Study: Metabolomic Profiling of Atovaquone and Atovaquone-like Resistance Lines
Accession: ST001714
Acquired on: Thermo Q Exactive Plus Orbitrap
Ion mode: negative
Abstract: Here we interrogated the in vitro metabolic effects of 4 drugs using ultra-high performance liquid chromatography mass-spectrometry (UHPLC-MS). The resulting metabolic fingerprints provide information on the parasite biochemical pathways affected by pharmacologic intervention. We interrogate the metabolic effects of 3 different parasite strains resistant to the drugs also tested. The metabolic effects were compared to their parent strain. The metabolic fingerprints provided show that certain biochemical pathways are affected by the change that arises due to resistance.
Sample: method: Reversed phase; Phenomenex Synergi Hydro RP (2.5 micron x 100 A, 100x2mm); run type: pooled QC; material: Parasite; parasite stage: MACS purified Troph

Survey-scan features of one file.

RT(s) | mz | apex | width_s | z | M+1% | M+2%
1112 | 264.197 | 7.9e5 | 10 | 1 | 16 | -
1112 | 367.297 | 7.8e5 | 23 | 1 | 21 | -
1114 | 481.329 | 1.1e6 | 5 | 1 | 27 | 3
1114 | 346.185 | 9.8e5 | 7 | 1 | 13 | 3
1114 | 316.213 | 1.4e6 | 8 | 1 | 17 | -
1115 | 399.323 | 2.2e6 | 8 | 1 | 24 | 3
1116 | 296.187 | 6.7e6 | 9 | 1 | 17 | -
1116 | 298.275 | 9.9e5 | 11 | 1 | 19 | -
1117 | 318.905 | 9.1e5 | 5 | 1 | 7 | 48
1118 | 288.182 | 1.4e6 | 22 | 1 | 16 | 2
1119 | 370.260 | 1.1e6 | 6 | 1 | 22 | -
1119 | 328.286 | 1.1e6 | 7 | 1 | 21 | -
1122 | 282.208 | 2.9e6 | 10 | - | - | -
1122 | 343.261 | 2.2e6 | 7 | 1 | 19 | 2
1127 | 312.218 | 9.8e5 | 8 | 1 | 18 | -
1127 | 315.265 | 8.1e5 | 7 | 1 | 19 | -
1129 | 359.256 | 1.3e6 | 8 | 1 | 19 | -
1130 | 298.203 | 3.4e6 | 6 | 1 | 18 | -
1130 | 314.198 | 1.0e6 | 7 | 1 | 18 | -
1130 | 310.203 | 6.5e6 | 6 | 1 | 19 | 1
1130 | 385.271 | 5.7e6 | 6 | 1 | 22 | 2
1130 | 281.224 | 4.0e6 | 6 | 1 | 18 | 1
1133 | 328.286 | 1.5e6 | 6 | 1 | 20 | -
1133 | 399.323 | 1.2e6 | 10 | - | - | -
1135 | 312.291 | 5.0e6 | 6 | 1 | 20 | 2
1137 | 354.229 | 3.3e6 | 6 | 1 | 20 | 2
1138 | 326.234 | 1.2e7 | 6 | 1 | 20 | 2
1138 | 266.213 | 3.7e6 | 6 | 1 | 18 | 1
1138 | 254.176 | 1.4e6 | 7 | 1 | 16 | -
1139 | 280.192 | 3.3e6 | 6 | 1 | 17 | -
1139 | 340.213 | 1.3e6 | 12 | 1 | 20 | -
1139 | 383.256 | 9.3e5 | 12 | 1 | 21 | -
1139 | 344.245 | 7.9e5 | 20 | 1 | 20 | -
1141 | 282.208 | 3.7e6 | 6 | 1 | 17 | 1
1141 | 342.229 | 2.1e6 | 17 | 1 | 18 | 2
1141 | 295.203 | 8.2e5 | 13 | 1 | 18 | -
1141 | 359.255 | 1.0e6 | 10 | 1 | 20 | -
1143 | 256.192 | 1.1e6 | 10 | 1 | 14 | -
1143 | 416.022 | 7.3e6 | 6 | 1 | 10 | 5
1143 | 296.187 | 5.2e6 | 6 | 1 | 18 | 1
1145 | 293.176 | 2.4e6 | 6 | 1 | 17 | -
1145 | 369.240 | 1.5e6 | 6 | 1 | 19 | 4
1146 | 343.260 | 1.0e7 | 6 | 1 | 20 | 2
1146 | 312.291 | 4.0e6 | 8 | 1 | 20 | 2
1147 | 353.245 | 2.9e6 | 6 | 1 | 20 | 2
1147 | 348.266 | 3.0e6 | 6 | 1 | 22 | 2
1149 | 342.302 | 1.6e6 | 8 | 1 | 23 | -
1149 | 276.161 | 1.3e6 | 6 | 1 | 18 | -
1151 | 473.218 | 1.6e7 | 6 | 1 | 29 | 5
1151 | 326.234 | 4.4e6 | 7 | 1 | 20 | 1
1151 | 383.256 | 1.4e6 | 6 | 1 | 23 | -
1152 | 266.213 | 1.6e6 | 6 | 1 | 18 | -
1154 | 265.229 | 3.1e6 | 6 | 1 | 18 | 2
1154 | 341.245 | 1.4e6 | 6 | 1 | 19 | -
1154 | 413.302 | 1.3e6 | 11 | 1 | 25 | -
1154 | 264.197 | 1.1e6 | 7 | 1 | 17 | -
1155 | 449.150 | 7.7e5 | 6 | 1 | 22 | -
1156 | 300.218 | 1.4e6 | 7 | 1 | 16 | -
1156 | 473.285 | 1.8e6 | 6 | 1 | 22 | 3
1156 | 366.302 | 8.3e5 | 6 | 1 | 15 | -
1157 | 367.260 | 3.6e7 | 6 | 1 | 22 | 3
1157 | 735.528 | 1.9e6 | 5 | 1 | 45 | 9
1158 | 326.307 | 2.3e7 | 6 | 1 | 22 | 2
1158 | 388.324 | 2.8e6 | 6 | 1 | 23 | 4
1158 | 472.289 | 9.4e5 | 6 | - | - | -
1159 | 256.192 | 1.4e6 | 6 | 1 | 13 | -
1159 | 295.239 | 1.1e6 | 6 | 1 | 18 | -
1160 | 395.292 | 2.0e6 | 14 | 1 | 24 | 3
1162 | 268.192 | 8.1e6 | 6 | 1 | 16 | 1
1162 | 677.487 | 2.0e6 | 5 | 1 | 40 | 8
1163 | 447.135 | 4.4e6 | 5 | 1 | 22 | 3
1163 | 309.219 | 3.4e6 | 5 | 1 | 18 | -
1163 | 369.240 | 2.3e6 | 5 | 1 | 21 | 8
1163 | 578.418 | 1.9e6 | 4 | 1 | 34 | 6
1163 | 299.234 | 1.6e6 | 20 | 1 | 18 | -
1163 | 345.195 | 1.1e6 | 6 | 1 | 17 | 34
1163 | 536.371 | 8.6e5 | 6 | 1 | 31 | -
1163 | 349.250 | 1.0e6 | 9 | 1 | 23 | -
1165 | 449.150 | 8.9e5 | 6 | 1 | 20 | -
1166 | 278.176 | 8.9e5 | 6 | 1 | 17 | -
1167 | 275.187 | 1.2e6 | 6 | 1 | 16 | -
1167 | 280.192 | 1.5e6 | 8 | 1 | 16 | -
1167 | 329.245 | 1.1e6 | 6 | 1 | 18 | -
1169 | 354.229 | 1.6e6 | 6 | 1 | 20 | -
1169 | 337.286 | 2.7e6 | 6 | 1 | 22 | 2
1170 | 266.213 | 2.6e6 | 6 | 1 | 17 | -
1171 | 473.218 | 1.1e7 | 6 | 1 | 29 | 5
1171 | 270.208 | 8.2e5 | 9 | 1 | 17 | -
1173 | 326.307 | 1.3e7 | 6 | 1 | 22 | 2
1173 | 409.344 | 4.8e6 | 6 | 1 | 26 | 3
1173 | 388.325 | 1.7e6 | 6 | 1 | 21 | 7
1173 | 357.313 | 1.1e6 | 6 | 1 | 23 | -
1174 | 381.276 | 2.1e6 | 6 | 1 | 23 | 3
1174 | 437.339 | 2.1e6 | 6 | 1 | 27 | 3
1175 | 254.213 | 1.1e6 | 5 | 1 | 16 | -
1178 | 461.360 | 2.1e6 | 4 | 1 | 28 | 4
1178 | 335.205 | 1.7e6 | 6 | 1 | 9 | 27
1178 | 292.194 | 1.6e6 | 6 | 1 | 12 | 18
1178 | 483.342 | 1.0e6 | 4 | 1 | 24 | -
1178 | 644.381 | 9.0e5 | 5 | 1 | 39 | 9
1179 | 336.201 | 3.4e6 | 6 | 1 | 14 | 2
1179 | 312.180 | 1.1e6 | 6 | 1 | 16 | -
1180 | 483.381 | 8.3e5 | 6 | 1 | 26 | -
1181 | 316.250 | 8.1e5 | 6 | 1 | 19 | -
1181 | 312.218 | 2.7e6 | 8 | 1 | 19 | 1
1181 | 394.260 | 1.7e6 | 6 | 1 | 24 | -
1181 | 565.423 | 8.4e5 | 6 | 1 | 34 | -
1183 | 282.208 | 9.7e6 | 6 | 1 | 18 | 1
1183 | 277.181 | 3.5e6 | 6 | 1 | 17 | 2
1184 | 445.200 | 4.0e6 | 6 | 1 | 23 | 3
1184 | 272.223 | 1.6e6 | 6 | 1 | 16 | -
1186 | 344.245 | 1.1e6 | 11 | 1 | 19 | -
1189 | 474.222 | 1.2e6 | 25 | - | - | -
1191 | 263.213 | 3.8e6 | 6 | 1 | 17 | 1
1193 | 409.308 | 9.4e5 | 7 | 1 | 25 | -
1193 | 401.339 | 1.9e6 | 13 | 1 | 24 | 3
1193 | 486.898 | 1.3e6 | 5 | 1 | 11 | -
1194 | 371.328 | 5.3e6 | 6 | 1 | 23 | 3
1194 | 325.250 | 2.8e6 | 6 | 1 | 20 | 1
1194 | 428.874 | 2.7e6 | 6 | 1 | 10 | 76
1194 | 488.895 | 2.6e6 | 6 | 1 | 12 | 78
1194 | 426.877 | 1.3e6 | 6 | 1 | 11 | -
1194 | 432.868 | 9.2e5 | 5 | 1 | 10 | 23
1194 | 492.889 | 9.1e5 | 6 | 1 | 10 | 22
1196 | 284.223 | 2.0e6 | 9 | 1 | 18 | -
1196 | 299.234 | 1.2e6 | 8 | 1 | 19 | -
1197 | 358.260 | 8.2e5 | 7 | 1 | 21 | -
1200 | 425.303 | 1.5e6 | 6 | 1 | 25 | 3
1200 | 468.964 | 7.8e5 | 6 | - | - | -
1201 | 351.266 | 1.8e6 | 6 | 1 | 22 | 2
1202 | 356.245 | 7.8e5 | 12 | 1 | 21 | -
1205 | 266.213 | 1.8e6 | 6 | 1 | 18 | -
1206 | 326.234 | 1.6e7 | 6 | 1 | 20 | 2
1206 | 473.218 | 4.2e6 | 25 | - | - | -
1206 | 369.276 | 9.7e5 | 8 | 1 | 21 | -
1206 | 554.527 | 8.1e5 | 8 | 1 | 38 | 7
1208 | 413.303 | 2.1e6 | 8 | 1 | 23 | -
1210 | 415.318 | 1.6e6 | 8 | 1 | 24 | -
1210 | 270.208 | 9.4e5 | 6 | 1 | 16 | -
1210 | 423.323 | 1.0e6 | 7 | 1 | 25 | 3
1211 | 265.148 | 2.3e6 | 5 | 1 | 14 | 5
1212 | 346.260 | 1.8e6 | 6 | 1 | 20 | 2
1212 | 455.422 | 8.4e5 | 14 | 1 | 29 | 4
1214 | 694.958 | 1.1e6 | 5 | 1 | 14 | -
1216 | 302.234 | 8.1e5 | 7 | 1 | 17 | -
1218 | 343.297 | 1.6e6 | 10 | 1 | 21 | 2
1220 | 417.323 | 8.2e6 | 20 | 1 | 25 | 4
1220 | 357.276 | 9.1e5 | 7 | 1 | 19 | -
1220 | 568.543 | 8.9e5 | 8 | 1 | 37 | 6
1220 | 393.349 | 7.7e5 | 7 | 1 | 26 | 3
1220 | 425.339 | 1.2e6 | 8 | 1 | 27 | 3
1224 | 389.292 | 1.2e6 | 11 | 1 | 24 | -
1226 | 425.302 | 1.2e6 | 7 | 1 | 26 | 3
1230 | 385.308 | 3.0e6 | 5 | 1 | 22 | 2
1230 | 415.319 | 1.8e6 | 7 | 1 | 24 | -
1230 | 744.955 | 8.9e5 | 5 | 1 | 18 | -
1233 | 269.224 | 8.7e5 | 9 | 1 | 17 | -
1239 | 371.292 | 3.7e6 | 7 | 1 | 22 | 2
1239 | 477.317 | 8.4e5 | 7 | 1 | 22 | -
1242 | 284.223 | 1.0e6 | 6 | 1 | 17 | -
1245 | 429.334 | 1.3e6 | 11 | 1 | 26 | 5
1248 | 255.233 | 3.1e6 | 10 | 1 | 17 | 1
1249 | 283.239 | 1.2e7 | 6 | 1 | 18 | 1
1249 | 389.264 | 1.0e6 | 6 | 1 | 18 | 2
1249 | 345.257 | 9.1e5 | 7 | 1 | 22 | 13
1254 | 344.245 | 2.6e6 | 6 | 1 | 19 | 2
1254 | 438.360 | 1.2e6 | 7 | 1 | 28 | 4
1259 | 413.376 | 2.5e6 | 7 | 1 | 26 | 4
1262 | 272.223 | 1.3e6 | 6 | 1 | 16 | -
1263 | 400.308 | 1.0e6 | 6 | 1 | 24 | 3
1264 | 371.292 | 8.3e5 | 6 | 1 | 22 | 2
1269 | 674.184 | 3.4e6 | 15 | 1 | 44 | -
1269 | 646.190 | 2.0e6 | 14 | 1 | 43 | 9
1269 | 283.264 | 1.7e6 | 15 | 1 | 20 | -
1269 | 632.174 | 8.2e5 | 14 | 1 | 40 | 19
1271 | 413.376 | 3.1e6 | 7 | 1 | 27 | 4
1271 | 469.438 | 1.1e6 | 11 | 1 | 30 | -
1273 | 653.302 | 1.6e6 | 7 | 1 | 37 | 7
1277 | 526.459 | 7.9e5 | 12 | 1 | 31 | 5
1282 | 427.391 | 1.3e7 | 7 | 1 | 28 | 4
1282 | 533.416 | 1.9e6 | 7 | 1 | 25 | 4
1282 | 532.419 | 8.8e5 | 7 | - | - | -
1283 | 489.409 | 2.0e6 | 6 | 1 | 28 | 14
1288 | 413.376 | 4.1e6 | 7 | 1 | 27 | 4
1304 | 427.391 | 1.1e7 | 6 | 1 | 28 | 4
1304 | 533.416 | 2.0e6 | 8 | 1 | 26 | 4
1304 | 489.409 | 1.9e6 | 6 | 1 | 27 | 13
1304 | 747.519 | 9.1e5 | 57 | 1 | 44 | 12
1304 | 532.419 | 9.1e5 | 8 | - | - | -
1318 | 473.283 | 7.5e6 | 7 | 1 | 31 | 5
1328 | 457.402 | 8.6e5 | 8 | 1 | 29 | 4
1337 | 695.313 | 1.6e6 | 7 | 1 | 39 | 9
